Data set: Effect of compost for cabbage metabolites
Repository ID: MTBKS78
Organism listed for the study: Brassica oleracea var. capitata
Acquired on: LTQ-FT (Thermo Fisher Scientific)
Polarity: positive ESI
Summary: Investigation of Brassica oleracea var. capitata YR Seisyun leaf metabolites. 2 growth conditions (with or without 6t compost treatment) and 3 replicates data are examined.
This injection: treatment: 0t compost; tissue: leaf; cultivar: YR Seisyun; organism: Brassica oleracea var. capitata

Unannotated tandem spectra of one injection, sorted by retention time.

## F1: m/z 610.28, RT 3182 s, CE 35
- tall [>40%]: 397.22, 448.16, 549.30
- medium [10-40%]: 195.12, 365.22, 398.27, 436.19, 449.25, 548.46, 550.31, 577.29
- short [<10%]: 236.17, 368.21, 578.40

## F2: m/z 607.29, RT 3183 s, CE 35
- tall [>40%]: 547.26
- medium [10-40%]: 548.33
- short [<10%]: 395.29, 473.25, 515.23, 575.25, 576.37, 578.24, 579.31

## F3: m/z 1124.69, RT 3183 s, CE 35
- tall [>40%]: 1065.69, 1066.63
- medium [10-40%]: 1105.70, 1106.63
- short [<10%]: 863.45, 864.59, 898.49, 899.61, 994.61, 995.68, 1037.69, 1038.63, 1095.62, 1096.64

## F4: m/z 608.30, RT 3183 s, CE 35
- tall [>40%]: 547.32, 548.34
- short [<10%]: 473.28, 515.33, 549.45, 575.33, 576.32, 579.33, 580.41

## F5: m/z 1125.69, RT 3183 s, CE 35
- tall [>40%]: 1066.58, 1067.62
- medium [10-40%]: 1106.66, 1107.66
- short [<10%]: 864.47, 899.56, 949.44, 995.48, 996.54, 1038.63, 1039.70, 1062.75, 1096.65, 1097.61

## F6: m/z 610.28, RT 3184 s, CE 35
- tall [>40%]: 397.28, 448.28, 549.33
- medium [10-40%]: 195.09, 365.29, 368.22, 398.26, 436.12, 449.27, 548.32, 550.30, 577.31, 578.40
- short [<10%]: 236.16

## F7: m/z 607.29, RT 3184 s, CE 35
- tall [>40%]: 547.29
- medium [10-40%]: 548.34
- short [<10%]: 395.36, 461.30, 473.26, 515.28, 575.30, 576.27, 579.36

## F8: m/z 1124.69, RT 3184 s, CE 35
- tall [>40%]: 1065.64, 1066.62
- medium [10-40%]: 1105.63, 1106.65
- short [<10%]: 863.44, 864.59, 899.58, 994.56, 995.61, 1037.69, 1038.68, 1062.81, 1095.61, 1096.67

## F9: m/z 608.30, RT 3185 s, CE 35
- tall [>40%]: 547.28, 548.29
- short [<10%]: 395.35, 461.37, 473.22, 515.30, 549.38, 575.27, 576.39, 578.52, 579.35

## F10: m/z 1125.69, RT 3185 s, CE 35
- tall [>40%]: 1066.64, 1067.60
- medium [10-40%]: 1106.57, 1107.66
- short [<10%]: 864.51, 865.57, 899.52, 995.82, 996.65, 1038.51, 1039.65, 1065.65, 1096.69, 1097.59

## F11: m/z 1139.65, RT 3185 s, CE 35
- tall [>40%]: 1081.59, 1121.63
- short [<10%]: 914.48, 1010.68, 1053.61, 1082.53, 1111.65

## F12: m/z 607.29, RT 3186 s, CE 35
- tall [>40%]: 547.30
- medium [10-40%]: 548.32
- short [<10%]: 473.26, 515.34, 575.23, 576.37, 578.21, 579.38

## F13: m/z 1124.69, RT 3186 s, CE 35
- tall [>40%]: 1065.61, 1066.61
- medium [10-40%]: 1105.63, 1106.64
- short [<10%]: 863.59, 864.61, 898.73, 994.84, 995.66, 1037.69, 1038.71, 1067.67, 1095.52, 1096.69

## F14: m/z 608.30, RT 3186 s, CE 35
- tall [>40%]: 547.32, 548.30
- short [<10%]: 395.25, 473.28, 515.32, 549.31, 575.28, 576.38, 578.28, 579.32

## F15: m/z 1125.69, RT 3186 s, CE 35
- tall [>40%]: 1066.63, 1067.63
- medium [10-40%]: 1106.64, 1107.67
- short [<10%]: 864.54, 899.56, 949.64, 995.71, 996.66, 1038.75, 1039.73, 1062.73, 1096.68, 1097.77

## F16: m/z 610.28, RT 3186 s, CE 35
- tall [>40%]: 397.25, 448.24, 549.37
- medium [10-40%]: 195.03, 365.28, 368.20, 398.19, 436.25, 449.22, 548.57, 550.36, 577.29, 578.37
- short [<10%]: 236.15

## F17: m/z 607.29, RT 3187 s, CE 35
- tall [>40%]: 547.28
- medium [10-40%]: 548.39
- short [<10%]: 395.33, 461.43, 473.39, 515.32, 575.32, 576.34, 578.30, 579.28

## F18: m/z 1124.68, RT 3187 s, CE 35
- tall [>40%]: 1065.59, 1066.61
- medium [10-40%]: 1105.64, 1106.62
- short [<10%]: 863.46, 864.44, 994.56, 995.64, 1037.71, 1038.63, 1062.83, 1067.29, 1095.66, 1096.74

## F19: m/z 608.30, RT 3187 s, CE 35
- tall [>40%]: 547.35
- medium [10-40%]: 548.31
- short [<10%]: 395.25, 473.26, 515.28, 549.31, 575.26, 576.34, 579.29

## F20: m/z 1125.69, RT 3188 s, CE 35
- tall [>40%]: 1066.58, 1067.62
- medium [10-40%]: 1106.58, 1107.65
- short [<10%]: 864.54, 865.51, 899.41, 950.72, 995.62, 996.63, 1038.81, 1039.73, 1096.63, 1097.76

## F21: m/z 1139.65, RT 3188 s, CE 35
- tall [>40%]: 1081.59
- medium [10-40%]: 1121.60
- short [<10%]: 914.62, 1010.53, 1053.52, 1082.59, 1111.59

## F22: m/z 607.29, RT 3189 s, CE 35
- tall [>40%]: 547.30
- medium [10-40%]: 548.39
- short [<10%]: 395.35, 473.30, 515.34, 575.30, 576.31, 579.28

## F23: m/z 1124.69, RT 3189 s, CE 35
- tall [>40%]: 1065.64, 1066.63
- medium [10-40%]: 1105.63, 1106.63
- short [<10%]: 863.56, 864.63, 994.60, 995.68, 1037.59, 1038.56, 1062.82, 1067.64, 1095.51, 1096.59

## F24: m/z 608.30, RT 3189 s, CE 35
- tall [>40%]: 547.34
- medium [10-40%]: 548.33
- short [<10%]: 395.24, 461.21, 473.27, 515.34, 549.40, 575.26, 576.36, 579.39

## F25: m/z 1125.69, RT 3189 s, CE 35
- tall [>40%]: 1066.62, 1067.64
- medium [10-40%]: 1106.65, 1107.66
- short [<10%]: 864.65, 899.56, 994.86, 995.66, 996.69, 1038.62, 1039.61, 1062.66, 1096.61, 1097.68

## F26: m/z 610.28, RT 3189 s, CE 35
- tall [>40%]: 397.28, 448.18, 549.37
- medium [10-40%]: 195.07, 365.24, 368.21, 398.26, 436.19, 449.22, 548.59, 550.33, 577.30, 578.30
- short [<10%]: 236.12

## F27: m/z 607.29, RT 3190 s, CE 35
- tall [>40%]: 547.30
- medium [10-40%]: 548.35
- short [<10%]: 395.22, 461.33, 473.34, 515.30, 575.29, 576.37, 578.29, 579.28

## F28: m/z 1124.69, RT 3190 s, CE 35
- tall [>40%]: 1065.66, 1066.63
- medium [10-40%]: 1105.80, 1106.72
- short [<10%]: 863.49, 864.46, 899.51, 949.59, 994.55, 995.58, 1037.72, 1038.72, 1095.54, 1096.67

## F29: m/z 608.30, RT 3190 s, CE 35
- tall [>40%]: 547.30
- medium [10-40%]: 548.29
- short [<10%]: 395.18, 473.32, 515.28, 549.35, 575.29, 576.27, 579.28, 580.26

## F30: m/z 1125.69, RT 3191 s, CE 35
- tall [>40%]: 1066.71, 1067.64
- medium [10-40%]: 1066.08, 1106.62, 1107.63
- short [<10%]: 864.55, 899.55, 995.65, 996.68, 1038.68, 1039.67, 1062.79, 1096.64, 1097.71

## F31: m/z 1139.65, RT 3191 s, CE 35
- tall [>40%]: 1081.59
- medium [10-40%]: 1121.66
- short [<10%]: 914.60, 1010.58, 1053.66, 1082.64, 1111.68, 1120.96, 1122.55

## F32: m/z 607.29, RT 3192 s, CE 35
- tall [>40%]: 547.30
- medium [10-40%]: 548.26
- short [<10%]: 395.29, 473.26, 515.26, 575.26, 576.31, 579.29

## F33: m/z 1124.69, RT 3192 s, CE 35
- tall [>40%]: 1066.60
- medium [10-40%]: 1065.62, 1106.65
- short [<10%]: 863.60, 864.54, 899.58, 994.56, 995.68, 1037.70, 1038.79, 1067.66, 1095.75, 1096.68, 1105.79

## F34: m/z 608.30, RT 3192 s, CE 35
- tall [>40%]: 547.31
- medium [10-40%]: 548.31
- short [<10%]: 395.25, 473.30, 515.26, 549.40, 575.28, 576.31, 579.28

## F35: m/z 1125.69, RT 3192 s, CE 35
- tall [>40%]: 1066.63, 1067.63
- medium [10-40%]: 1106.63, 1107.69
- short [<10%]: 864.55, 865.51, 899.55, 995.63, 996.70, 1038.62, 1039.67, 1068.58, 1096.63, 1097.71

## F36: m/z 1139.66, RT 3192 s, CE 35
- tall [>40%]: 1081.62
- medium [10-40%]: 1121.63
- short [<10%]: 1010.41, 1053.62, 1080.94, 1082.67, 1111.63, 1121.00

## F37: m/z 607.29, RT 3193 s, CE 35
- tall [>40%]: 547.30
- medium [10-40%]: 548.39
- short [<10%]: 395.36, 473.37, 515.27, 575.26, 576.43, 579.41

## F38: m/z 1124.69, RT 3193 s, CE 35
- tall [>40%]: 1065.70, 1066.64
- medium [10-40%]: 1106.63
- short [<10%]: 863.45, 864.57, 994.56, 995.55, 1037.73, 1038.73, 1062.71, 1067.65, 1095.67, 1096.71, 1105.67

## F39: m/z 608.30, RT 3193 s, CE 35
- tall [>40%]: 547.30
- medium [10-40%]: 548.29
- short [<10%]: 395.23, 473.29, 515.24, 549.24, 575.29, 576.34, 579.33, 580.40

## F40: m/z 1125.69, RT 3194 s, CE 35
- tall [>40%]: 1066.62, 1067.67
- medium [10-40%]: 1106.62, 1107.74
- short [<10%]: 865.50, 899.52, 900.57, 995.68, 996.63, 1038.62, 1039.71, 1063.65, 1096.66, 1097.71

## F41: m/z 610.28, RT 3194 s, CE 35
- tall [>40%]: 397.27, 448.22, 549.37
- medium [10-40%]: 195.16, 368.18, 398.24, 436.24, 449.33, 548.57, 577.25, 578.42
- short [<10%]: 236.17, 365.31, 550.41

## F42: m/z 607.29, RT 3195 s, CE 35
- tall [>40%]: 547.33
- medium [10-40%]: 548.37
- short [<10%]: 395.22, 461.29, 473.26, 515.35, 575.27, 576.33, 579.29

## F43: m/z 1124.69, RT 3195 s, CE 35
- tall [>40%]: 1065.62, 1066.59
- medium [10-40%]: 1105.74, 1106.74
- short [<10%]: 864.39, 899.68, 994.66, 995.56, 1037.64, 1038.72, 1062.68, 1067.86, 1095.59, 1096.71

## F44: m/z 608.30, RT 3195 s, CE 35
- tall [>40%]: 547.36
- medium [10-40%]: 548.33
- short [<10%]: 395.31, 461.35, 473.30, 515.31, 549.36, 575.27, 576.26, 579.35, 580.39

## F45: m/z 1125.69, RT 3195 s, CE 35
- tall [>40%]: 1066.70, 1067.63
- medium [10-40%]: 1066.09, 1106.62, 1107.64
- short [<10%]: 864.58, 900.61, 995.62, 996.61, 1038.58, 1039.62, 1062.62, 1096.58, 1097.70

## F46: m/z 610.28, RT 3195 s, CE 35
- tall [>40%]: 397.22, 448.19, 549.34
- medium [10-40%]: 195.08, 365.20, 368.18, 398.28, 436.18, 449.22, 577.25, 578.28
- short [<10%]: 236.29, 548.47, 550.35

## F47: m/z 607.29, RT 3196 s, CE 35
- tall [>40%]: 547.35
- medium [10-40%]: 548.37
- short [<10%]: 395.18, 461.33, 473.37, 515.20, 575.27, 576.37, 579.29

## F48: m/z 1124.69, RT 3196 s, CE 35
- tall [>40%]: 1065.66, 1066.60
- medium [10-40%]: 1105.58, 1106.56
- short [<10%]: 863.42, 864.46, 898.57, 994.59, 995.59, 1037.69, 1038.61, 1062.68, 1095.58, 1096.72

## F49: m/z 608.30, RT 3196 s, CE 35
- tall [>40%]: 547.34, 548.28
- short [<10%]: 395.31, 461.28, 473.31, 515.29, 549.32, 575.28, 576.31, 579.34

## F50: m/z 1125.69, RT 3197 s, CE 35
- tall [>40%]: 1066.56, 1067.62
- medium [10-40%]: 1106.64, 1107.67
- short [<10%]: 864.56, 865.59, 900.62, 995.67, 996.62, 1038.72, 1039.68, 1063.68, 1096.80, 1097.69

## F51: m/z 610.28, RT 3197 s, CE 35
- tall [>40%]: 397.26, 448.23, 549.37
- medium [10-40%]: 195.16, 365.25, 368.24, 398.31, 436.15, 449.28, 577.26
- short [<10%]: 236.14, 548.40, 550.32, 578.30

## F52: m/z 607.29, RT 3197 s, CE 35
- tall [>40%]: 547.32
- medium [10-40%]: 548.32
- short [<10%]: 395.27, 473.26, 515.37, 575.27, 576.39, 579.34

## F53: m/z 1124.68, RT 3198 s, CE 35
- tall [>40%]: 1065.65, 1066.63
- medium [10-40%]: 1105.63, 1106.64
- short [<10%]: 863.37, 864.48, 994.66, 995.75, 1037.69, 1038.66, 1062.74, 1067.56, 1095.62, 1096.62

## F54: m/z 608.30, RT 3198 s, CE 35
- tall [>40%]: 547.29
- medium [10-40%]: 548.32
- short [<10%]: 395.29, 473.28, 515.22, 549.34, 575.24, 576.30, 579.33

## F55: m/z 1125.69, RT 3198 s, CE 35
- tall [>40%]: 1066.57, 1067.64
- medium [10-40%]: 1106.61, 1107.65
- short [<10%]: 864.56, 899.42, 994.91, 995.73, 996.63, 1038.61, 1039.72, 1063.70, 1096.62, 1097.76

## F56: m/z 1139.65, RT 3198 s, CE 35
- tall [>40%]: 1081.58, 1121.64
- short [<10%]: 879.43, 914.63, 1010.56, 1053.57, 1082.51, 1111.68, 1122.52

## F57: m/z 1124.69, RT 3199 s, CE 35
- tall [>40%]: 1065.65, 1066.60
- medium [10-40%]: 1105.80, 1106.77
- short [<10%]: 863.48, 899.56, 994.62, 995.68, 1037.74, 1038.67, 1062.80, 1067.47, 1095.59, 1096.74

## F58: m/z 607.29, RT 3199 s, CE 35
- tall [>40%]: 547.28
- medium [10-40%]: 548.30
- short [<10%]: 395.22, 473.30, 515.21, 575.22, 579.36

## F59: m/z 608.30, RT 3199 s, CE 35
- tall [>40%]: 547.32, 548.32
- short [<10%]: 395.26, 473.28, 515.26, 549.37, 575.30, 576.28, 579.31

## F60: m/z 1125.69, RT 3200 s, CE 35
- tall [>40%]: 1066.63, 1067.61
- medium [10-40%]: 1106.64, 1107.67
- short [<10%]: 864.53, 865.55, 899.54, 995.66, 996.65, 1038.54, 1039.59, 1063.71, 1096.65, 1097.72

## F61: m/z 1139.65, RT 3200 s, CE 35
- tall [>40%]: 1081.56, 1121.58
- short [<10%]: 914.47, 1010.58, 1053.80, 1082.49, 1111.61

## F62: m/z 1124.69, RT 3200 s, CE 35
- tall [>40%]: 1065.63, 1066.60
- medium [10-40%]: 1105.67, 1106.61
- short [<10%]: 864.48, 898.57, 899.62, 994.57, 995.67, 1037.60, 1038.64, 1062.74, 1095.62, 1096.58

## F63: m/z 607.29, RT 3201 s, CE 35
- tall [>40%]: 547.33
- medium [10-40%]: 548.34
- short [<10%]: 395.22, 473.27, 515.34, 575.29, 576.46, 579.29

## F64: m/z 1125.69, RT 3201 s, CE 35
- tall [>40%]: 1066.69, 1067.64
- medium [10-40%]: 1065.94, 1106.64, 1107.67
- short [<10%]: 864.46, 899.60, 995.71, 996.73, 1038.55, 1039.65, 1062.70, 1096.62, 1097.68

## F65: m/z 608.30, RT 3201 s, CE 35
- tall [>40%]: 547.30, 548.33
- short [<10%]: 395.25, 396.35, 473.22, 515.23, 549.31, 575.28, 576.25, 579.34

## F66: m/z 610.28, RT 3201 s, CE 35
- tall [>40%]: 397.27, 448.19
- medium [10-40%]: 195.10, 365.21, 368.16, 398.36, 436.11, 449.23, 549.32, 577.29
- short [<10%]: 236.21, 366.31, 550.42, 578.36

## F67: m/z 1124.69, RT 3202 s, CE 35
- tall [>40%]: 1065.64, 1066.60
- medium [10-40%]: 1105.63, 1106.63
- short [<10%]: 863.37, 864.52, 899.54, 994.50, 995.62, 1037.52, 1038.70, 1067.73, 1095.90, 1096.76

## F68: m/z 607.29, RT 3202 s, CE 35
- tall [>40%]: 547.28
- medium [10-40%]: 548.29
- short [<10%]: 395.29, 473.29, 515.33, 575.22, 578.31, 579.38

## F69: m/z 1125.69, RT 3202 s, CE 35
- tall [>40%]: 1066.56, 1067.61
- medium [10-40%]: 1106.65, 1107.62
- short [<10%]: 864.57, 865.50, 899.64, 995.65, 996.62, 1038.72, 1039.79, 1063.84, 1096.66, 1097.68

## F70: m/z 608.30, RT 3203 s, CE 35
- tall [>40%]: 547.29, 548.30
- short [<10%]: 395.18, 461.30, 473.27, 515.22, 549.31, 575.26, 576.29, 579.31, 580.29

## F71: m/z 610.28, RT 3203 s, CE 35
- tall [>40%]: 397.28, 448.23
- medium [10-40%]: 195.05, 365.22, 368.14, 398.27, 436.17, 449.24, 549.35, 577.26, 578.30
- short [<10%]: 236.21, 366.31, 548.44

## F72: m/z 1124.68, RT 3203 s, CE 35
- tall [>40%]: 1065.63, 1066.63
- medium [10-40%]: 1105.66, 1106.65
- short [<10%]: 863.43, 864.67, 994.73, 995.61, 1037.77, 1038.77, 1062.75, 1067.61, 1095.66, 1096.62

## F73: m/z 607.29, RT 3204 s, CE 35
- tall [>40%]: 547.30
- medium [10-40%]: 548.40
- short [<10%]: 395.22, 473.34, 515.24, 575.21, 576.26, 579.32

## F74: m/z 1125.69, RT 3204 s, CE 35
- tall [>40%]: 1066.68, 1067.65
- medium [10-40%]: 1065.98, 1106.63, 1107.65
- short [<10%]: 864.52, 994.64, 995.64, 996.65, 1038.69, 1039.66, 1062.68, 1096.59, 1097.67

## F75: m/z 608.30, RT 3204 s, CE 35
- tall [>40%]: 547.33, 548.30
- short [<10%]: 395.23, 461.33, 473.22, 515.24, 549.29, 575.26, 576.22, 579.34, 580.46

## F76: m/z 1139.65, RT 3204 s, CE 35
- tall [>40%]: 1081.62
- medium [10-40%]: 1121.64
- short [<10%]: 879.51, 914.57, 1010.51, 1053.56, 1082.52, 1111.69

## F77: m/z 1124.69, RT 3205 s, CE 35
- tall [>40%]: 1065.68, 1066.67
- medium [10-40%]: 1105.64, 1106.64
- short [<10%]: 863.66, 864.59, 994.58, 995.60, 1037.73, 1038.71, 1062.84, 1067.67, 1095.63, 1096.66

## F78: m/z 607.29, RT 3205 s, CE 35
- tall [>40%]: 547.28
- medium [10-40%]: 548.32
- short [<10%]: 395.35, 460.60, 473.17, 515.22, 575.31, 576.34, 579.30

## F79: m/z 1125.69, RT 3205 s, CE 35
- tall [>40%]: 1066.59, 1067.65
- medium [10-40%]: 1106.66, 1107.65
- short [<10%]: 864.57, 865.53, 899.56, 995.57, 996.65, 1038.65, 1039.61, 1063.78, 1096.60, 1097.69

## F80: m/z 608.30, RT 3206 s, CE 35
- tall [>40%]: 547.32
- medium [10-40%]: 548.31
- short [<10%]: 395.29, 396.26, 461.37, 473.27, 515.19, 549.32, 575.30, 576.29, 579.27, 580.33

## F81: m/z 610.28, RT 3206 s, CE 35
- tall [>40%]: 397.21, 448.22
- medium [10-40%]: 195.09, 368.21, 398.20, 436.22, 449.18, 549.37, 577.26
- short [<10%]: 236.23, 365.23, 548.49, 550.40, 578.25

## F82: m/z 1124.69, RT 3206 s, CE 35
- tall [>40%]: 1065.64, 1066.60
- medium [10-40%]: 1105.65, 1106.65
- short [<10%]: 863.48, 864.52, 899.60, 994.68, 995.66, 1037.56, 1038.66, 1062.74, 1095.61, 1096.71

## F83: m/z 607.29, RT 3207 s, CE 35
- tall [>40%]: 547.30
- medium [10-40%]: 548.29
- short [<10%]: 395.17, 473.26, 515.24, 575.26, 576.39, 579.28

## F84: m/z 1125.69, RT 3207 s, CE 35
- tall [>40%]: 1066.60, 1067.65
- medium [10-40%]: 1106.63, 1107.66
- short [<10%]: 864.59, 865.61, 995.59, 996.63, 1038.63, 1039.70, 1063.58, 1068.50, 1096.60, 1097.66

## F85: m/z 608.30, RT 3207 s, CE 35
- tall [>40%]: 547.34, 548.34
- short [<10%]: 395.21, 396.29, 448.29, 461.30, 473.30, 515.36, 549.40, 575.27, 576.34, 579.33

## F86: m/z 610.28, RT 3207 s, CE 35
- tall [>40%]: 397.28, 448.20
- medium [10-40%]: 195.11, 365.27, 368.17, 398.27, 436.13, 449.22, 549.30, 577.29
- short [<10%]: 236.23, 548.45, 550.42, 578.27

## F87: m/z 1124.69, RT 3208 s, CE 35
- tall [>40%]: 1065.59, 1066.63
- medium [10-40%]: 1105.65, 1106.65
- short [<10%]: 863.51, 864.58, 994.55, 995.60, 1037.59, 1038.68, 1062.76, 1067.67, 1095.58, 1096.67

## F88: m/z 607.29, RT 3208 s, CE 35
- tall [>40%]: 547.30
- medium [10-40%]: 548.38
- short [<10%]: 395.30, 473.23, 515.25, 575.26, 576.25, 578.22, 579.33

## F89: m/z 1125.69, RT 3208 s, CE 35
- tall [>40%]: 1066.60, 1067.60
- medium [10-40%]: 1106.65, 1107.70
- short [<10%]: 864.56, 865.48, 995.67, 996.64, 1038.53, 1039.63, 1062.62, 1063.74, 1096.63, 1097.71

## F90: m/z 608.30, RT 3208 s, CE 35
- tall [>40%]: 547.35
- medium [10-40%]: 548.32
- short [<10%]: 395.29, 396.31, 473.25, 515.22, 549.42, 575.27, 576.30, 578.30, 579.33, 580.37

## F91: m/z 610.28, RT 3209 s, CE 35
- tall [>40%]: 397.22, 448.18
- medium [10-40%]: 195.18, 365.17, 368.16, 398.27, 436.16, 449.24, 549.31, 577.27
- short [<10%]: 236.19, 366.15, 548.51, 578.37
